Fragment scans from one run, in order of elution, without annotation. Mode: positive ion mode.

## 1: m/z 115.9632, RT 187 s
m/z 114.0905: 100; 104.0083: 85; 113.9638: 66; 97.9681: 64; 115.9625: 54; 106.9958: 42; 101.9500: 40.

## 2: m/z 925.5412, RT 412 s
m/z 437.1937: 100; 438.1964: 28; 922.0056: 15; 923.0120: 10; 439.1988: 8; 511.3385: 4; 924.0165: 3.

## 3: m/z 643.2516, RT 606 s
m/z 643.2515: 100; 537.2291: 10; 538.2274: 5.

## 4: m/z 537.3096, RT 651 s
m/z 537.3094: 100; 535.2698: 14; 282.2809: 7.

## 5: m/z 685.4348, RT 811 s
m/z 685.4343: 100; 553.3383: 5.

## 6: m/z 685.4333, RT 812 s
m/z 685.4327: 100; 553.3279: 4.

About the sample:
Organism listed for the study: Homo sapiens
Instrument: maXis
Title: Mattress Dust
